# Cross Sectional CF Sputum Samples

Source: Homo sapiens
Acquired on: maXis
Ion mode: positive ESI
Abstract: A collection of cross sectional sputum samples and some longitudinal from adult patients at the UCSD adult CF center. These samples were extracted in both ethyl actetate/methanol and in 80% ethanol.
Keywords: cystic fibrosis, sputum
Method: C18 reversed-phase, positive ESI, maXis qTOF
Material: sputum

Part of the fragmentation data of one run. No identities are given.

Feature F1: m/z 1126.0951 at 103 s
|mass|RelativeIntensity (%)|
|:-:|:-:|
|205.096|100|
|188.071|89|
|922.023|15|
|146.062|14|
|204.060|11|
|316.158|11|
|206.098|10|
|942.253|10|
|188.100|10|
|157.172|10|
|605.240|9|
|265.035|9|
|411.185|9|
|1006.442|9|
|547.255|9|
|203.055|9|
|209.077|8|
|725.338|8|
|203.141|8|
|833.602|8|
|737.164|8|
|145.080|8|

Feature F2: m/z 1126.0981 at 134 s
|mass|RelativeIntensity (%)|
|:-:|:-:|
|205.097|100|
|188.070|65|
|922.002|17|
|189.072|15|
|206.102|14|
|118.066|12|
|203.047|10|
|943.961|8|
|144.079|7|
|211.054|7|
|146.061|7|
|923.019|7|
|249.058|6|
|209.071|6|
|207.104|6|
|841.311|6|
|923.396|6|
|411.133|6|
|934.909|6|
|196.042|5|
|564.309|5|
|159.089|5|

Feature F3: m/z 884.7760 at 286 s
|mass|RelativeIntensity (%)|
|:-:|:-:|
|229.153|100|
|884.768|27|
|813.408|21|
|814.419|21|
|530.297|20|
|628.792|20|
|730.389|18|
|230.155|17|
|678.338|17|
|797.415|16|
|243.175|16|
|129.106|16|
|326.197|16|
|601.280|16|
|510.258|15|
|767.403|15|
|295.207|15|
|84.098|14|
|541.268|14|
|364.172|14|
|386.096|14|
|159.087|14|

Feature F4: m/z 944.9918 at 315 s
|mass|RelativeIntensity (%)|
|:-:|:-:|
|944.990|100|
|204.097|56|
|187.103|45|
|223.042|44|
|124.041|41|
|130.059|38|
|579.200|36|
|739.314|35|
|747.395|34|
|188.018|34|
|435.199|32|
|524.278|31|
|329.176|30|
|514.294|30|
|417.250|30|
|444.153|29|
|431.178|28|
|456.207|28|
|379.190|27|
|161.905|27|
|174.035|27|
|591.774|27|

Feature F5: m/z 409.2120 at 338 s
|mass|RelativeIntensity (%)|
|:-:|:-:|
|190.050|100|
|172.040|69|
|335.137|23|
|191.054|14|
|353.147|12|
|173.044|7|
|336.139|6|
|144.045|4|
|354.154|4|
|176.076|3|
|129.106|3|
|337.143|3|
|173.105|3|
|88.033|3|
|262.923|3|
|276.099|3|
|94.064|3|
|182.113|3|
|197.123|3|
|127.167|2|
|142.169|2|
|177.164|2|

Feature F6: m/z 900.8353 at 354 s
|mass|RelativeIntensity (%)|
|:-:|:-:|
|229.154|100|
|470.279|23|
|641.370|18|
|698.389|18|
|116.072|18|
|315.174|16|
|585.330|16|
|316.172|16|
|307.094|15|
|868.496|15|
|342.232|14|
|659.358|14|
|230.161|14|
|501.339|14|
|437.187|14|
|737.964|14|
|607.305|13|
|655.051|13|
|298.268|13|
|783.877|12|
|495.167|12|
|614.474|12|

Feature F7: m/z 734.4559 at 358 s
|mass|RelativeIntensity (%)|
|:-:|:-:|
|437.193|100|
|438.197|28|
|439.199|15|
|437.248|10|
|395.191|8|
|267.110|8|
|215.264|8|
|290.346|8|
|200.182|7|
|491.150|7|
|141.086|7|
|352.216|7|
|278.124|7|
|115.087|6|
|587.661|6|
|220.963|6|
|511.853|6|
|136.077|6|
|158.093|6|
|493.293|6|
|509.020|6|
|568.263|6|

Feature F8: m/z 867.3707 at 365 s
|mass|RelativeIntensity (%)|
|:-:|:-:|
|453.167|100|
|454.168|39|
|455.166|13|
|437.193|5|
|456.170|2|

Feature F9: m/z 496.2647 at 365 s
|mass|RelativeIntensity (%)|
|:-:|:-:|
|311.258|100|
|437.189|85|
|438.200|40|
|312.258|25|
|219.208|25|
|439.204|18|
|437.267|16|
|110.074|16|
|123.132|16|
|287.269|15|
|95.088|15|
|457.103|15|
|95.011|14|
|437.001|14|
|173.131|14|
|324.250|13|
|83.089|13|
|336.254|13|
|240.094|12|
|259.081|12|
|441.759|12|
|270.287|12|

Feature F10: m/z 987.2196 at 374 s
|mass|RelativeIntensity (%)|
|:-:|:-:|
|358.172|100|
|359.173|32|
|922.016|23|
|475.848|15|
|244.106|15|
|159.092|14|
|290.950|14|
|571.172|13|
|584.343|13|
|471.251|13|
|665.279|13|
|237.128|12|
|360.188|12|
|706.716|12|
|889.043|12|
|358.237|12|
|922.164|12|
|321.179|11|
|569.297|11|
|591.136|11|
|832.014|11|
|856.625|11|

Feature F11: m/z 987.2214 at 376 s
|mass|RelativeIntensity (%)|
|:-:|:-:|
|358.168|100|
|359.174|22|
|114.095|13|
|437.185|12|
|471.252|12|
|346.009|11|
|212.104|11|
|473.292|10|
|843.128|10|
|230.137|10|
|360.186|9|
|494.314|9|
|557.238|9|
|567.250|9|
|434.998|9|
|900.268|9|
|147.077|9|
|584.417|8|
|574.273|8|
|358.221|8|
|136.076|8|
|138.061|8|

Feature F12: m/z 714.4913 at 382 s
|mass|RelativeIntensity (%)|
|:-:|:-:|
|282.279|100|
|283.284|32|
|300.289|18|
|252.267|9|
|264.268|7|
|284.290|5|
|301.293|5|
|437.197|5|
|109.104|4|
|302.212|4|
|245.098|3|
|492.230|3|
|143.071|3|
|121.103|3|
|453.159|3|
|265.320|3|
|136.087|3|
|186.014|3|
|298.969|3|
|115.010|3|
|137.133|3|
|211.208|3|

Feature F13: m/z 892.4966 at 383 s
|mass|RelativeIntensity (%)|
|:-:|:-:|
|337.273|100|
|338.279|36|
|136.076|19|
|437.189|18|
|542.321|18|
|546.263|18|
|478.302|14|
|241.101|13|
|526.328|13|
|155.071|12|
|460.309|12|
|481.216|12|
|542.388|12|
|594.252|12|
|202.094|12|
|327.142|12|
|431.201|12|
|122.023|11|
|521.328|11|
|606.223|11|
|142.027|11|
|363.156|11|

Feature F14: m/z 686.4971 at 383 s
|mass|RelativeIntensity (%)|
|:-:|:-:|
|272.295|100|
|273.299|47|
|542.320|22|
|483.253|19|
|184.078|19|
|146.980|18|
|62.040|17|
|337.274|17|
|483.138|16|
|142.905|16|
|267.292|16|
|145.087|15|
|104.109|15|
|196.903|14|
|193.044|14|
|445.839|14|
|540.311|14|
|95.061|13|
|243.138|13|
|273.095|13|
|267.142|13|
|274.292|13|

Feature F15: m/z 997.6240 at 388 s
|mass|RelativeIntensity (%)|
|:-:|:-:|
|520.337|100|
|521.344|66|
|184.072|59|
|104.109|45|
|566.310|24|
|542.317|20|
|582.289|18|
|484.296|16|
|522.253|16|
|383.273|15|
|544.345|15|
|521.301|14|
|543.320|14|
|566.228|13|
|608.374|13|
|437.188|13|
|483.243|12|
|294.736|12|
|300.156|12|
|443.257|12|
|500.270|12|
|526.283|11|

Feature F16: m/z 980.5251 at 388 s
|mass|RelativeIntensity (%)|
|:-:|:-:|
|566.318|100|
|567.324|22|
|104.107|18|
|502.288|16|
|437.191|15|
|508.249|13|
|184.075|13|
|542.315|12|
|507.247|12|
|483.250|10|
|545.330|8|
|568.320|8|
|727.868|8|
|339.297|8|
|362.311|8|
|231.157|7|
|86.093|7|
|244.100|7|
|343.146|7|
|504.335|7|
|737.478|7|
|293.182|7|

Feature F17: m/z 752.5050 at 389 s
|mass|RelativeIntensity (%)|
|:-:|:-:|
|437.193|100|
|337.103|67|
|338.302|57|
|438.196|47|
|339.303|32|
|483.249|17|
|338.103|15|
|484.245|15|
|260.190|15|
|468.366|15|
|136.078|14|
|495.353|14|
|199.112|14|
|382.267|14|
|113.104|13|
|551.734|13|
|717.298|13|
|337.279|13|
|157.142|12|
|335.227|12|
|538.276|12|
|201.081|12|

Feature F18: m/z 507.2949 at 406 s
|mass|RelativeIntensity (%)|
|:-:|:-:|
|365.266|100|
|195.005|22|
|366.268|21|
|367.274|20|
|475.206|16|
|107.083|12|
|104.111|10|
|363.284|10|
|83.096|9|
|105.105|9|
|242.224|9|
|334.296|9|
|313.278|9|
|149.099|9|
|184.077|9|
|282.812|9|
|496.327|9|
|364.285|9|
|366.329|9|
|475.240|9|
|219.173|8|
|275.149|8|

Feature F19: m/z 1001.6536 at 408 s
|mass|RelativeIntensity (%)|
|:-:|:-:|
|522.354|100|
|184.073|36|
|523.356|28|
|339.288|17|
|544.337|10|
|480.304|8|
|524.356|6|
|340.291|5|
|504.342|4|
|185.074|3|
|522.412|3|
|485.264|2|
|462.297|2|
|481.305|2|
|545.341|2|
|104.107|2|

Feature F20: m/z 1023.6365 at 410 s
|mass|RelativeIntensity (%)|
|:-:|:-:|
|544.334|100|
|545.340|30|
|546.281|22|
|522.357|18|
|184.074|18|
|485.260|16|
|523.359|11|
|546.335|9|
|503.291|9|
|547.285|9|
|497.343|6|
|1023.635|6|
|524.271|5|
|486.258|5|
|458.247|5|
|504.301|5|
|146.983|4|
|531.489|4|
|496.334|4|
|513.302|4|
|568.268|4|
|207.998|4|

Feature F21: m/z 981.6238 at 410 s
|mass|RelativeIntensity (%)|
|:-:|:-:|
|544.338|100|
|545.337|49|
|502.289|29|
|546.276|24|
|485.262|22|
|522.355|12|
|546.342|11|
|184.076|9|
|420.773|8|
|460.273|8|
|207.999|6|
|146.990|6|
|461.260|5|
|870.099|5|
|547.341|5|
|497.364|5|
|535.245|5|
|462.277|5|
|548.330|5|
|518.316|5|
|635.399|5|
|104.111|4|

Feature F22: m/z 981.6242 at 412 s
|mass|RelativeIntensity (%)|
|:-:|:-:|
|544.337|100|
|545.340|32|
|546.279|21|
|485.263|19|
|547.275|15|
|522.354|13|
|184.073|12|
|504.340|11|
|546.345|10|
|104.107|9|
|523.353|8|
|207.996|6|
|486.269|6|
|502.287|6|
|503.293|6|
|544.396|6|
|423.228|6|
|460.317|5|
|600.271|5|
|545.415|5|
|169.145|5|
|546.414|5|

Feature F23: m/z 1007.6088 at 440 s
|mass|RelativeIntensity (%)|
|:-:|:-:|
|526.290|100|
|524.370|69|
|482.324|52|
|527.292|35|
|483.331|29|
|525.373|23|
|184.078|21|
|341.303|20|
|530.325|20|
|546.340|20|
|464.309|17|
|504.307|16|
|465.324|15|
|338.748|14|
|504.254|14|
|526.112|14|
|184.108|14|
|197.165|13|
|120.086|13|
|154.129|13|
|465.245|12|
|995.775|12|

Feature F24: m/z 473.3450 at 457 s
|mass|RelativeIntensity (%)|
|:-:|:-:|
|473.343|100|
|135.004|16|
|414.177|13|
|259.001|12|
|147.077|12|
|144.102|11|
|345.244|11|
|426.304|11|
|173.959|11|
|356.872|10|
|376.238|10|
|333.384|9|
|210.047|9|
|162.999|9|
|210.087|9|
|433.203|9|
|237.088|9|
|363.197|9|
|315.169|8|
|184.075|8|
|197.092|8|
|243.119|8|

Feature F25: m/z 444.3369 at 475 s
|mass|RelativeIntensity (%)|
|:-:|:-:|
|444.335|100|
|191.072|28|
|113.045|27|
|95.086|24|
|261.126|23|
|97.097|22|
|214.096|22|
|255.294|22|
|215.133|20|
|259.049|20|
|375.764|19|
|410.302|18|
|291.014|17|
|388.224|17|
|370.167|17|
|218.793|14|
|405.241|14|
|427.257|14|
|311.250|13|
|306.185|13|
|325.813|12|
|394.157|12|

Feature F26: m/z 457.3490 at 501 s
|mass|RelativeIntensity (%)|
|:-:|:-:|
|457.348|100|
|317.244|14|
|233.108|13|
|197.204|13|
|405.209|12|
|85.026|12|
|276.172|12|
|397.333|12|
|454.379|12|
|176.068|12|
|347.268|12|
|454.214|11|
|270.954|11|
|170.038|10|
|391.215|10|
|421.243|10|
|153.055|10|
|354.338|10|
|108.091|9|
|132.100|9|
|135.004|9|
|138.129|9|

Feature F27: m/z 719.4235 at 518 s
|mass|RelativeIntensity (%)|
|:-:|:-:|
|719.425|100|
|659.283|26|
|583.404|22|
|307.136|18|
|184.072|16|
|529.304|16|
|162.052|14|
|191.124|13|
|247.960|13|
|495.278|13|
|705.396|12|
|493.471|11|
|441.242|11|
|478.736|11|
|156.077|11|
|203.884|11|
|309.328|11|
|371.220|11|
|517.338|11|
|232.071|11|
|135.007|10|
|151.062|10|

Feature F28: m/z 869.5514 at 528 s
|mass|RelativeIntensity (%)|
|:-:|:-:|
|553.256|100|
|554.257|28|
|555.260|10|
|338.108|4|
|554.308|4|
|552.262|3|
|337.099|3|
|554.346|3|
|556.258|3|
|336.929|3|
|552.894|3|
|555.371|3|
|420.186|3|
|339.869|3|
|457.427|2|
|372.105|2|
|232.950|2|
|258.158|2|
|345.230|2|
|185.082|2|
|308.877|2|
|336.233|2|

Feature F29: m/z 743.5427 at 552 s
|mass|RelativeIntensity (%)|
|:-:|:-:|
|385.235|100|
|386.240|17|
|381.294|12|
|184.068|4|
|363.254|4|
|149.023|4|
|387.235|4|
|265.142|3|
|381.385|3|
|382.301|3|
|175.038|3|
|304.210|3|
|353.254|3|
|176.879|3|
|203.150|3|
|387.269|3|
|89.060|2|
|233.026|2|
|382.970|2|
|605.553|2|
|364.253|2|
|413.288|2|

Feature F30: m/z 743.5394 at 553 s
|mass|RelativeIntensity (%)|
|:-:|:-:|
|385.234|100|
|386.236|26|
|381.298|15|
|382.305|9|
|387.239|8|
|138.077|7|
|184.074|7|
|106.970|7|
|366.208|6|
|440.178|6|
|581.384|6|
|315.225|5|
|479.231|5|
|92.056|5|
|382.461|5|
|128.950|5|
|289.061|5|
|449.005|5|
|353.245|5|
|490.269|5|
|246.104|5|
|354.259|5|

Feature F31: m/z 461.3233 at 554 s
|mass|RelativeIntensity (%)|
|:-:|:-:|
|461.323|100|
|141.126|22|
|255.056|13|
|405.389|13|
|163.101|12|
|158.090|12|
|232.062|12|
|326.301|12|
|298.268|11|
|445.377|11|
|349.304|11|
|155.095|11|
|195.085|11|
|184.907|10|
|303.059|10|
|459.499|10|
|346.301|10|
|366.413|10|
|302.122|9|
|200.951|9|
|147.120|9|
|193.194|9|

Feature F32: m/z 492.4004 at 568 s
|mass|RelativeIntensity (%)|
|:-:|:-:|
|492.404|100|
|436.352|17|
|240.042|15|
|85.087|14|
|158.954|14|
|342.318|14|
|281.240|13|
|120.081|13|
|308.147|13|
|299.255|13|
|242.844|12|
|156.135|12|
|242.890|12|
|311.085|12|
|433.175|12|
|240.270|11|
|139.081|11|
|322.346|11|
|413.321|11|
|184.889|11|
|176.060|10|
|179.991|10|

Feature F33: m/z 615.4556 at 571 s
|mass|RelativeIntensity (%)|
|:-:|:-:|
|133.086|100|
|221.138|34|
|85.101|30|
|177.114|29|
|613.424|26|
|327.198|26|
|90.060|23|
|299.113|22|
|210.110|21|
|155.097|20|
|260.873|20|
|167.983|19|
|188.104|19|
|166.092|19|
|443.784|19|
|124.081|18|
|261.223|18|
|89.061|17|
|391.399|17|
|392.785|17|
|262.253|17|
|144.079|17|

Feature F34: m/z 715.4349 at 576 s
|mass|RelativeIntensity (%)|
|:-:|:-:|
|367.317|100|
|368.324|58|
|715.432|33|
|369.323|18|
|533.411|17|
|527.327|16|
|367.367|14|
|459.202|13|
|657.410|12|
|233.071|11|
|330.245|11|
|329.239|11|
|184.073|10|
|466.502|9|
|363.156|9|
|431.319|8|
|528.355|8|
|367.689|8|
|107.969|8|
|151.011|8|
|711.555|8|
|619.526|8|

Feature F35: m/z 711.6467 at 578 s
|mass|RelativeIntensity (%)|
|:-:|:-:|
|367.319|100|
|368.325|22|
|369.326|18|
|645.300|16|
|120.007|14|
|177.125|11|
|147.019|10|
|119.088|10|
|180.992|10|
|314.105|10|
|195.113|9|
|270.085|9|
|284.114|9|
|679.173|9|
|179.109|8|
|453.190|8|
|312.226|8|
|473.272|7|
|497.263|7|
|623.387|7|
|198.118|7|
|151.013|7|

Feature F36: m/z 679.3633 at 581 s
|mass|RelativeIntensity (%)|
|:-:|:-:|
|643.292|100|
|279.115|48|
|335.176|44|
|621.309|42|
|509.189|42|
|565.247|25|
|223.054|19|
|510.183|16|
|273.062|15|
|271.202|15|
|622.310|15|
|453.126|14|
|643.412|13|
|593.975|13|
|645.179|13|
|123.100|12|
|80.950|12|
|227.200|12|
|121.901|12|
|163.126|11|
|456.976|11|
|421.325|11|

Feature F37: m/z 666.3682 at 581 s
|mass|RelativeIntensity (%)|
|:-:|:-:|
|621.309|100|
|622.316|58|
|509.184|33|
|279.112|25|
|565.245|24|
|335.180|18|
|215.153|18|
|645.307|17|
|510.191|16|
|271.208|16|
|453.122|15|
|566.250|15|
|433.153|15|
|93.074|12|
|280.121|12|
|165.036|11|
|352.216|11|
|295.105|10|
|396.204|10|
|358.177|10|
|247.131|10|
|409.223|10|

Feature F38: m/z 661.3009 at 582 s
|mass|RelativeIntensity (%)|
|:-:|:-:|
|643.292|100|
|509.184|35|
|177.090|27|
|644.290|27|
|565.276|17|
|566.244|15|
|560.213|12|
|433.137|12|
|645.290|11|
|661.299|11|
|340.111|11|
|165.059|11|
|377.111|11|
|107.965|10|
|224.056|10|
|197.134|10|
|163.144|10|
|289.122|10|
|495.366|9|
|227.194|9|
|362.777|9|
|413.316|9|

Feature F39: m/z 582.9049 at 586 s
|mass|RelativeIntensity (%)|
|:-:|:-:|
|582.901|100|
|173.153|70|
|174.158|36|
|371.237|31|
|115.113|27|
|177.111|23|
|233.919|23|
|243.200|23|
|161.094|22|
|231.195|22|
|232.195|22|
|167.039|21|
|191.157|21|
|117.090|20|
|382.916|20|
|319.866|19|
|185.134|19|
|214.155|19|
|441.204|19|
|224.014|19|
|317.205|19|
|331.214|19|

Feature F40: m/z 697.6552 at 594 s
|mass|RelativeIntensity (%)|
|:-:|:-:|
|360.327|100|
|695.476|23|
|177.109|23|
|361.331|19|
|169.041|14|
|315.183|14|
|416.284|13|
|291.941|12|
|262.771|12|
|278.831|12|
|299.028|12|
|470.352|12|
|291.211|11|
|471.703|11|
|345.939|11|
|359.193|11|
|413.207|11|
|174.056|11|
|337.360|11|
|413.296|11|
|695.605|11|
|285.137|10|

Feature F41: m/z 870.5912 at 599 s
|mass|RelativeIntensity (%)|
|:-:|:-:|
|870.593|100|
|421.977|18|
|140.071|17|
|107.083|17|
|563.889|17|
|218.094|16|
|173.163|16|
|177.069|16|
|270.134|16|
|184.071|15|
|525.486|15|
|800.484|15|
|625.353|14|
|867.687|14|
|366.140|13|
|133.082|13|
|273.164|13|
|544.683|13|
|646.103|13|
|334.216|13|
|655.077|13|
|295.894|12|

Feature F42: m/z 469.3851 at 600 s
|mass|RelativeIntensity (%)|
|:-:|:-:|
|469.385|100|
|116.059|23|
|216.924|22|
|327.286|18|
|135.003|16|
|244.268|16|
|453.342|12|
|172.121|12|
|210.053|12|
|303.160|11|
|401.314|11|
|242.959|10|
|466.545|10|
|266.253|10|
|221.135|10|
|200.974|10|
|270.242|9|
|105.040|9|
|252.861|9|
|411.000|9|
|354.324|9|
|184.883|9|

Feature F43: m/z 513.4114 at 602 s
|mass|RelativeIntensity (%)|
|:-:|:-:|
|513.413|100|
|112.110|12|
|85.103|11|
|169.127|11|
|310.808|11|
|109.100|11|
|250.128|11|
|422.194|10|
|479.724|10|
|164.924|10|
|242.843|10|
|254.251|10|
|269.249|10|
|263.055|10|
|270.281|9|
|135.000|9|
|148.009|9|
|511.394|9|
|114.083|9|
|303.797|9|
|196.148|9|
|210.226|9|

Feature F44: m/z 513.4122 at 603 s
|mass|RelativeIntensity (%)|
|:-:|:-:|
|513.411|100|
|184.887|15|
|242.844|10|
|335.024|9|
|171.014|9|
|450.430|8|
|133.064|8|
|162.054|8|
|399.178|8|
|313.210|7|
|176.076|7|
|264.867|7|
|289.325|7|
|323.861|7|
|324.892|7|
|453.316|7|
|254.285|6|
|82.940|6|
|219.995|6|
|283.267|6|
|380.275|6|
|480.216|6|

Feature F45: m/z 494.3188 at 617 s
|mass|RelativeIntensity (%)|
|:-:|:-:|
|253.041|100|
|309.103|55|
|365.167|24|
|310.105|21|
|180.095|20|
|327.124|20|
|402.305|17|
|162.048|16|
|104.007|15|
|214.921|14|
|232.911|14|
|89.063|13|
|103.953|13|
|110.070|13|
|383.186|13|
|313.126|12|
|90.978|12|
|135.004|12|
|158.964|12|
|279.001|12|
|107.967|11|
|147.128|11|

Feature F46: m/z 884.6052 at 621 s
|mass|RelativeIntensity (%)|
|:-:|:-:|
|884.609|100|
|541.099|10|
|446.760|9|
|384.747|9|
|156.182|8|
|576.135|8|
|570.409|8|
|879.640|8|
|233.078|7|
|583.026|7|
|431.877|7|
|465.713|7|
|318.954|7|
|613.244|7|
|254.828|7|
|466.339|7|
|791.243|7|
|402.725|6|
|153.166|6|
|184.073|6|
|374.741|6|
|561.000|6|

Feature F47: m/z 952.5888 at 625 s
|mass|RelativeIntensity (%)|
|:-:|:-:|
|884.604|100|
|885.613|46|
|520.513|23|
|887.619|15|
|886.624|14|
|283.260|14|
|381.152|13|
|371.105|12|
|583.674|12|
|730.875|12|
|407.221|11|
|665.442|11|
|885.763|11|
|899.381|11|
|612.033|10|
|203.130|10|
|235.161|10|
|521.509|10|
|898.577|9|
|908.615|9|
|931.170|9|
|319.252|9|

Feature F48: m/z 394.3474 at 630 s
|mass|RelativeIntensity (%)|
|:-:|:-:|
|394.345|100|
|134.094|31|
|223.143|14|
|238.096|13|
|351.288|13|
|322.244|13|
|135.097|12|
|149.026|12|
|207.090|12|
|90.978|11|
|279.117|10|
|323.254|10|
|213.106|9|
|392.202|8|
|237.281|8|
|158.964|7|
|282.214|7|
|293.172|7|
|284.151|7|
|331.254|7|
|277.843|6|

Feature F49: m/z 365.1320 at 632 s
|mass|RelativeIntensity (%)|
|:-:|:-:|
|184.885|100|
|237.162|68|
|341.913|60|
|280.144|58|
|120.079|57|
|173.972|56|
|347.168|56|
|348.291|54|
|218.923|52|
|259.245|50|
|200.197|49|
|243.231|48|
|350.208|48|
|222.126|47|
|138.049|46|
|363.228|46|
|130.161|45|
|144.141|45|
|162.049|43|
|97.115|39|
|140.899|39|
|190.026|39|

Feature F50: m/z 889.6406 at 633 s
|mass|RelativeIntensity (%)|
|:-:|:-:|
|885.609|100|
|886.608|69|
|546.522|26|
|528.510|23|
|547.512|22|
|708.561|17|
|871.627|16|
|265.271|16|
|280.272|15|
|309.132|15|
|887.601|14|
|264.280|14|
|248.859|14|
|546.618|13|
|707.440|13|
|164.924|12|
|262.249|12|
|131.072|12|
|117.085|11|
|393.273|11|
|252.266|11|
|557.248|11|

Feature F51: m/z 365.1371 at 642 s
|mass|RelativeIntensity (%)|
|:-:|:-:|
|124.090|100|
|239.141|100|
|130.163|88|
|165.115|84|
|175.044|83|
|193.001|83|
|263.161|83|
|90.979|82|
|271.118|74|
|271.200|73|
|294.126|70|
|95.088|68|
|306.116|66|
|133.076|64|
|309.167|64|
|115.963|61|
|198.096|61|
|251.088|61|
|184.205|60|
|249.057|60|
|162.994|57|
|195.964|57|

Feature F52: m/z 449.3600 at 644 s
|mass|RelativeIntensity (%)|
|:-:|:-:|
|449.356|100|
|447.346|51|
|149.023|32|
|89.060|19|
|259.040|19|
|447.292|19|
|427.262|18|
|360.170|17|
|140.112|16|
|134.068|16|
|266.091|15|
|132.002|15|
|134.017|15|
|184.888|15|
|167.048|15|
|224.065|13|
|222.019|13|
|226.248|13|
|148.014|13|
|251.047|13|
|321.197|13|
|447.242|13|

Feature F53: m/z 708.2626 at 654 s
|mass|RelativeIntensity (%)|
|:-:|:-:|
|667.236|100|
|669.230|73|
|668.241|73|
|670.235|31|
|685.253|22|
|687.249|17|
|470.857|12|
|164.924|12|
|671.214|12|
|688.229|12|
|651.207|12|
|217.077|11|
|278.178|11|
|344.938|11|
|648.216|11|
|195.969|11|
|661.166|11|
|400.907|10|
|463.154|10|
|279.156|10|
|189.137|10|
|302.935|10|

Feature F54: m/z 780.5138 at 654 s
|mass|RelativeIntensity (%)|
|:-:|:-:|
|722.557|100|
|723.554|47|
|725.564|17|
|431.773|15|
|722.630|12|
|160.033|12|
|342.988|12|
|353.104|12|
|723.640|12|
|726.549|11|
|298.983|11|
|270.974|11|
|244.951|11|
|710.987|10|
|312.296|10|
|380.868|10|
|608.428|10|
|241.260|10|
|278.914|10|
|416.840|10|
|591.875|10|
|203.135|9|

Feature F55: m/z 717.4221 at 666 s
|mass|RelativeIntensity (%)|
|:-:|:-:|
|497.281|100|
|498.283|61|
|717.421|25|
|137.093|23|
|226.954|19|
|441.217|19|
|162.994|17|
|358.802|16|
|496.212|15|
|83.062|15|
|651.014|15|
|239.919|14|
|516.294|14|
|372.831|14|
|268.956|14|
|329.015|13|
|363.175|13|
|270.974|13|
|442.224|13|
|606.572|13|
|190.019|13|
|210.932|13|

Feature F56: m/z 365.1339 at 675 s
|mass|RelativeIntensity (%)|
|:-:|:-:|
|90.977|100|
|159.114|95|
|158.966|94|
|80.950|84|
|133.014|84|
|184.888|84|
|191.116|83|
|248.167|83|
|104.007|81|
|285.795|78|
|350.219|78|
|227.140|73|
|162.994|72|
|345.315|72|
|173.079|62|
|278.987|61|
|303.174|55|
|301.225|52|
|363.201|52|
|297.116|47|
|279.027|41|
|199.141|38|

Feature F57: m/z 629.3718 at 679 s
|mass|RelativeIntensity (%)|
|:-:|:-:|
|629.375|100|
|190.029|15|
|558.478|15|
|253.930|12|
|147.022|11|
|266.828|11|
|208.888|10|
|276.024|10|
|627.493|10|
|134.017|10|
|162.049|10|
|200.954|10|
|368.788|9|
|117.094|9|
|135.023|9|
|256.831|9|
|260.806|9|
|284.275|9|
|215.163|9|
|443.349|9|
|158.965|9|
|270.977|9|

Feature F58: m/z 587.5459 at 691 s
|mass|RelativeIntensity (%)|
|:-:|:-:|
|587.547|100|
|162.045|26|
|240.985|25|
|176.067|24|
|226.949|21|
|216.922|20|
|344.167|16|
|157.020|15|
|160.046|15|
|206.904|15|
|278.214|15|
|90.978|14|
|256.911|14|
|158.964|14|
|517.111|13|
|80.954|13|
|123.080|13|
|208.890|13|
|256.818|13|
|343.201|13|
|210.150|13|
|305.938|12|

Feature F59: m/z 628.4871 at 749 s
|mass|RelativeIntensity (%)|
|:-:|:-:|
|560.501|100|
|561.505|47|
|216.923|21|
|519.836|10|
|211.036|9|
|264.860|9|
|196.880|9|
|263.978|9|
|306.972|9|
|158.966|8|
|189.101|8|
|226.947|8|
|124.083|8|
|163.035|8|
|105.011|8|
|269.255|8|
|401.261|8|
|163.991|7|
|206.894|7|
|165.028|7|
|222.888|7|
|283.260|7|

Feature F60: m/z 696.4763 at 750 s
|mass|RelativeIntensity (%)|
|:-:|:-:|
|560.496|100|
|226.954|24|
|561.503|24|
|639.502|20|
|430.922|19|
|216.923|18|
|402.827|16|
|354.899|14|
|394.883|12|
|616.812|11|
|389.902|11|
|426.034|11|
|270.984|11|
|437.192|11|
|176.065|10|
|288.939|10|
|392.793|10|
|190.021|10|
|238.219|10|
|335.180|10|
|521.755|10|
|386.909|10|

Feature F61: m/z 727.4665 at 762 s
|mass|RelativeIntensity (%)|
|:-:|:-:|
|685.435|100|
|686.438|58|
|687.440|16|
|687.523|3|
|703.455|3|
|686.167|3|
|688.454|3|
|685.765|3|
|552.333|3|
|705.455|3|
|686.582|2|
|663.440|2|
|495.261|2|
|270.987|2|
|400.978|2|

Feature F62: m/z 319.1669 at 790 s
|mass|RelativeIntensity (%)|
|:-:|:-:|
|319.167|100|
|213.112|48|
|237.113|24|
|278.140|16|
|261.114|15|
|202.134|14|
|212.108|14|
|279.139|13|
|238.106|12|
|304.126|12|
|96.039|11|
|224.097|11|
|107.063|11|
|287.775|10|
|138.084|10|
|157.065|10|
|236.107|10|
|214.996|9|
|53.046|9|
|123.102|9|
|263.113|9|
|306.154|9|

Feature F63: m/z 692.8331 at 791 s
|mass|RelativeIntensity (%)|
|:-:|:-:|
|226.950|100|
|218.922|38|
|158.960|33|
|200.956|29|
|352.894|27|
|184.075|23|
|80.970|18|
|225.098|17|
|559.409|16|
|234.993|16|
|67.004|15|
|216.927|15|
|566.360|14|
|442.897|14|
|227.967|14|
|626.452|14|
|420.880|13|
|510.870|13|
|470.805|13|
|456.836|13|
|201.959|12|
|286.905|12|

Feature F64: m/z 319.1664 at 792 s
|mass|RelativeIntensity (%)|
|:-:|:-:|
|319.167|100|
|213.112|34|
|238.107|25|
|237.114|15|
|236.104|11|
|278.141|10|
|107.061|9|
|302.145|8|
|83.045|8|
|147.086|8|
|212.105|8|
|261.121|7|
|262.108|7|
|93.056|7|
|190.108|7|
|244.212|7|
|136.087|7|
|239.110|7|
|61.047|6|
|263.119|6|
|174.098|6|
|290.167|6|

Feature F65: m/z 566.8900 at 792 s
|mass|RelativeIntensity (%)|
|:-:|:-:|
|226.950|100|
|158.966|29|
|310.310|26|
|90.975|20|
|527.337|15|
|133.085|14|
|176.068|14|
|317.868|14|
|123.066|13|
|300.894|13|
|360.200|13|
|482.235|13|
|240.862|13|
|243.839|12|
|466.287|12|
|124.937|12|
|163.000|12|
|252.877|12|
|402.812|12|
|227.974|11|
|294.947|11|
|526.255|11|

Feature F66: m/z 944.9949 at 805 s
|mass|RelativeIntensity (%)|
|:-:|:-:|
|784.672|100|
|786.605|92|
|140.069|90|
|781.668|85|
|276.902|82|
|374.232|77|
|267.129|72|
|227.175|70|
|210.909|69|
|238.897|69|
|264.265|69|
|396.104|69|
|852.550|68|
|698.600|65|
|876.596|65|
|807.996|63|
|758.631|61|
|296.862|59|
|339.290|59|
|684.595|58|
|458.757|48|
|460.253|48|
